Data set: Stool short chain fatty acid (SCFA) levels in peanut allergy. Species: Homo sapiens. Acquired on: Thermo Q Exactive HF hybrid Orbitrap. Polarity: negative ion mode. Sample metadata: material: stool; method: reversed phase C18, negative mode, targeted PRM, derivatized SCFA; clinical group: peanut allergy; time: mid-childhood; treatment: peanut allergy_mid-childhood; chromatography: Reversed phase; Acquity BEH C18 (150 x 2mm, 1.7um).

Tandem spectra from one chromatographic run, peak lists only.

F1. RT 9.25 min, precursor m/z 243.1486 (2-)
107.0363(1%)
122.0238(2%)
137.0347(28%)
138.0411(2%)
150.0187(1%)
152.0457(1%)
153.0518(11%)
154.0695(1%)
178.0253(1%)
199.1357(2%)
200.1420(3%)
225.1371(1%)
243.1481(100%)

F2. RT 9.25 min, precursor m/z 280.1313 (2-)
137.0349(8%)
244.1543(100%)

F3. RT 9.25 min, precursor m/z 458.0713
91.0287(15%)
92.1034(7%)
103.9193(8%)
126.0424(7%)
133.0298(7%)
208.9655(13%)
217.9640(9%)
235.9767(65%)
279.9662(10%)
282.9451(8%)
306.1090(7%)
310.2263(7%)
336.4157(8%)
390.0843(100%)

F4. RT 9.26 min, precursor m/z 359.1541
68.9946(46%)
96.9736(8%)
112.9846(100%)
313.1377(9%)

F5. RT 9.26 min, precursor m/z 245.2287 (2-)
106.0282(2%)
107.0364(6%)
122.0237(9%)
123.0534(3%)
137.0347(100%)
138.0407(10%)
150.0191(3%)
153.0517(45%)
154.0695(6%)
178.0250(4%)
201.1480(6%)
202.1539(13%)

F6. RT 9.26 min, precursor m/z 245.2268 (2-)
107.0364(5%)
122.0235(7%)
124.3958(2%)
137.0348(100%)
138.0411(9%)
150.0189(5%)
153.0519(48%)
154.0574(3%)
154.0697(5%)
178.0253(4%)
201.1468(7%)
202.1541(14%)
227.1495(4%)

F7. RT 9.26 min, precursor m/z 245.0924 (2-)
107.0364(5%)
122.0235(7%)
137.0348(100%)
138.0410(10%)
150.0188(5%)
153.0519(44%)
154.0700(6%)
178.0254(4%)
201.1482(8%)
202.1542(16%)

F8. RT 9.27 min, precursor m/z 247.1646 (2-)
107.0366(1%)
122.0240(1%)
124.0285(1%)
137.0348(9%)
138.0387(7%)
139.0396(9%)
140.0457(1%)
152.0233(1%)
153.0518(3%)
154.0558(3%)
155.0565(4%)
156.0753(1%)
180.0319(1%)
202.1537(1%)
203.1556(1%)
204.1602(2%)
229.1543(1%)
247.1659(100%)

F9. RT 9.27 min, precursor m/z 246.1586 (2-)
107.0361(4%)
122.0238(5%)
123.0270(6%)
137.0348(89%)
138.0386(100%)
139.0443(10%)
153.0517(33%)
154.0560(42%)
155.0736(6%)
179.0291(5%)
202.1519(13%)
203.1579(24%)

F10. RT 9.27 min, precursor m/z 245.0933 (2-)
107.0364(5%)
122.0237(7%)
137.0348(100%)
138.0408(10%)
150.0190(5%)
153.0519(43%)
154.0698(8%)
155.0758(2%)
178.0251(5%)
201.1484(7%)
202.1545(14%)
226.1444(3%)
227.1496(3%)

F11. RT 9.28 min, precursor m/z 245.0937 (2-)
107.0366(4%)
122.0238(7%)
137.0348(100%)
138.0410(9%)
150.0190(4%)
153.0519(43%)
154.0696(7%)
178.0254(6%)
201.1482(7%)
202.1542(13%)
226.1438(2%)
227.1511(3%)

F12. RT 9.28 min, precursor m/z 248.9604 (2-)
65.3453(3%)
83.6909(2%)
112.9846(100%)
180.9112(3%)
194.8463(2%)

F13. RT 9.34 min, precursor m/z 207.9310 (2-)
59.5505(4%)
87.9242(68%)
88.9319(7%)
100.8409(5%)
103.9192(100%)
104.9268(17%)
105.9348(11%)
106.9426(9%)
118.9430(4%)
123.9456(15%)
145.9308(6%)
157.5095(5%)
179.9364(21%)

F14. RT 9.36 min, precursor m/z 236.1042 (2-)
56.7710(2%)
78.4526(2%)
105.7169(2%)
107.0367(2%)
122.0231(3%)
137.0346(29%)
152.0457(18%)
193.0977(5%)
236.1041(100%)

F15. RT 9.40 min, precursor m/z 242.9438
118.9655(5%)
146.9604(72%)
174.9555(100%)

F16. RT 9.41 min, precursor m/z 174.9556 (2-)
118.9652(20%)
146.9603(100%)
174.9554(11%)

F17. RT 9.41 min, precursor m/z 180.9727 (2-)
57.0933(3%)
83.0239(3%)
92.9189(2%)
92.9927(33%)
112.9846(80%)
136.9828(100%)
180.9733(23%)

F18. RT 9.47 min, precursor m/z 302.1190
61.9872(100%)

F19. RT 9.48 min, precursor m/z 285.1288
129.0561(11%)
134.1670(11%)
137.0341(14%)
152.0452(12%)
239.1226(100%)

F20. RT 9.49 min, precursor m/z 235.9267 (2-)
53.2205(3%)
59.3904(3%)
85.4939(3%)
87.9242(58%)
88.9319(16%)
90.9476(7%)
101.9397(10%)
102.9477(34%)
103.9191(100%)
104.9268(9%)
105.9352(7%)
106.9427(14%)
111.6061(3%)
118.4544(3%)
123.9455(6%)
130.7986(3%)
137.0351(17%)
145.9297(15%)
146.9378(40%)
151.0511(3%)
152.0453(9%)
164.9301(8%)
190.9278(11%)
193.0980(6%)
235.9229(3%)
253.8096(3%)

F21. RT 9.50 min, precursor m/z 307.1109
137.0351(14%)
152.0457(10%)
196.1160(4%)
239.1231(100%)

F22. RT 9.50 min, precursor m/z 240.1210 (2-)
71.0683(5%)
108.0400(4%)
122.0241(8%)
123.0277(8%)
137.0348(97%)
138.0387(100%)
151.0223(4%)
151.0501(5%)
152.0450(53%)
153.0496(65%)
165.0614(6%)
178.0251(4%)
179.0279(5%)
193.1252(7%)
196.1162(10%)
197.1203(65%)
222.1150(12%)

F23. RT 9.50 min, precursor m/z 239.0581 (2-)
71.0683(3%)
106.0287(3%)
107.0366(6%)
122.0240(6%)
137.0348(100%)
150.0192(5%)
151.0506(9%)
152.0458(57%)
164.0585(3%)
166.0721(2%)
178.0255(4%)
192.1216(3%)
196.1169(35%)
221.1116(5%)

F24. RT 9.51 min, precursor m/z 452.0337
90.0801(7%)
91.0291(19%)
103.9187(9%)
131.9377(8%)
162.8009(7%)
205.9772(9%)
208.9644(13%)
235.9766(76%)
271.9748(8%)
370.9384(6%)
370.9974(7%)
384.0468(100%)

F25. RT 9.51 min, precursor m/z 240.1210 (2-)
71.0683(6%)
107.0375(3%)
108.0401(4%)
122.0237(7%)
123.0268(6%)
137.0348(96%)
138.0386(100%)
151.0221(6%)
151.0500(6%)
152.0447(43%)
153.0498(56%)
178.0254(3%)
179.0288(3%)
182.1090(3%)
193.1251(6%)
196.1165(8%)
197.1200(56%)
222.1144(10%)

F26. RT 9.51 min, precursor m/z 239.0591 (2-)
71.0683(5%)
106.0287(4%)
107.0365(5%)
122.0238(6%)
122.0472(3%)
137.0348(100%)
150.0189(4%)
151.0500(7%)
152.0458(62%)
164.0581(4%)
178.0251(4%)
192.1220(2%)
196.1168(36%)
221.1144(4%)

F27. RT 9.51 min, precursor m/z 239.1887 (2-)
71.0683(4%)
106.0289(3%)
107.0369(6%)
122.0239(7%)
137.0347(100%)
146.0472(2%)
150.0186(3%)
151.0504(9%)
152.0458(64%)
159.0890(2%)
164.0584(4%)
178.0256(3%)
192.1209(3%)
196.1167(36%)
221.1121(4%)

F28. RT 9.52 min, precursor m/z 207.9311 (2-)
52.7987(4%)
55.9654(5%)
56.9231(4%)
57.6202(4%)
87.9242(72%)
103.9192(100%)
104.9266(8%)
105.9348(12%)
106.9426(5%)
123.9453(15%)
147.5517(5%)
164.1950(6%)
179.9357(18%)
181.1794(6%)

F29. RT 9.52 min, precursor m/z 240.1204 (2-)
71.0681(4%)
108.0401(4%)
122.0239(6%)
123.0271(7%)
137.0348(90%)
138.0386(100%)
151.0223(4%)
151.0501(5%)
152.0452(48%)
153.0497(60%)
165.0612(4%)
193.1245(5%)
196.1165(8%)
197.1205(58%)
222.1158(9%)

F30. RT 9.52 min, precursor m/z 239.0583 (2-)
71.0683(4%)
106.0288(5%)
107.0366(5%)
122.0239(8%)
122.0475(2%)
137.0348(100%)
146.0475(3%)
150.0189(4%)
151.0506(8%)
152.0457(67%)
164.0584(4%)
178.0252(4%)
192.1214(4%)
196.1168(38%)
221.1122(6%)

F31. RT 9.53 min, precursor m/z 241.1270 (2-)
54.1669(1%)
71.0683(1%)
73.6133(1%)
108.0400(1%)
123.0273(1%)
124.0287(1%)
126.2782(1%)
137.0348(10%)
138.0386(9%)
139.0398(13%)
152.0242(1%)
152.0449(4%)
153.0488(4%)
154.0505(9%)
180.0304(1%)
196.1170(2%)
197.1195(1%)
198.1222(8%)
223.1180(1%)
241.1281(100%)

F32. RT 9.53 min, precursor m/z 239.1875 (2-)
71.0683(5%)
106.0287(3%)
107.0366(4%)
121.0397(2%)
122.0242(8%)
128.9599(2%)
137.0348(100%)
150.0188(5%)
151.0507(10%)
152.0458(70%)
159.0880(2%)
164.0585(5%)
178.0252(4%)
192.1220(3%)
196.1170(44%)
221.1124(6%)

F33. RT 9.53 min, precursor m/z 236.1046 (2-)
68.0494(1%)
71.1471(1%)
106.0291(1%)
107.0363(1%)
121.8736(1%)
122.0235(3%)
137.0347(36%)
150.0182(1%)
151.0505(4%)
152.0457(23%)
164.0588(1%)
178.0250(1%)
189.1030(1%)
193.0977(12%)
218.0936(1%)
236.1041(100%)

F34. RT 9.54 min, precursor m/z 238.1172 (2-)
50.0556(1%)
53.5540(1%)
82.4527(1%)
107.0369(2%)
114.8536(1%)
117.0552(1%)
122.0240(2%)
137.0347(45%)
146.0476(1%)
150.0189(1%)
151.0505(3%)
152.0457(25%)
164.0578(1%)
178.0255(2%)
191.1158(1%)
195.1106(10%)
196.1163(2%)
220.1064(2%)
238.1166(100%)

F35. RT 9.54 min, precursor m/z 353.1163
68.9946(38%)
100.8508(9%)
112.9845(100%)
170.1000(10%)

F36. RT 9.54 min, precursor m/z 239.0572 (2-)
71.0682(6%)
106.0291(4%)
107.0366(5%)
122.0239(6%)
137.0348(100%)
146.0485(3%)
150.0187(3%)
151.0507(8%)
152.0458(59%)
164.0582(3%)
178.0254(3%)
192.1216(2%)
196.1168(35%)
221.1121(4%)

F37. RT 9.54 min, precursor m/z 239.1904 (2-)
60.5740(2%)
71.0684(4%)
106.0286(3%)
107.0366(3%)
122.0237(6%)
122.9235(2%)
137.0348(100%)
146.0479(3%)
151.0504(8%)
152.0457(69%)
164.0580(4%)
178.0249(4%)
192.1217(3%)
196.1167(34%)
221.1128(4%)

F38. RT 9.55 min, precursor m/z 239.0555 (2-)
71.0683(4%)
106.0287(3%)
107.0363(3%)
122.0239(7%)
122.0474(2%)
137.0347(100%)
150.0191(3%)
151.0503(7%)
152.0457(69%)
164.0588(4%)
178.0248(3%)
196.1168(33%)
221.1120(4%)

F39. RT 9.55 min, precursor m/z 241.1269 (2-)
74.3126(1%)
84.8648(1%)
108.0403(1%)
137.0351(8%)
138.0387(7%)
139.0399(11%)
152.0447(4%)
153.0491(5%)
154.0504(8%)
180.0310(1%)
196.1158(2%)
197.1201(1%)
198.1221(7%)
223.1163(1%)
241.1281(100%)
246.7869(1%)

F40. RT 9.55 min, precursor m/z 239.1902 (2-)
60.5450(3%)
65.7377(3%)
69.8839(3%)
71.0683(5%)
71.4888(3%)
91.2476(3%)
107.0366(4%)
122.0239(6%)
127.8145(5%)
133.8950(4%)
137.0349(100%)
150.0177(4%)
151.0501(6%)
152.0458(66%)
178.0250(5%)
196.1168(34%)
221.1113(6%)
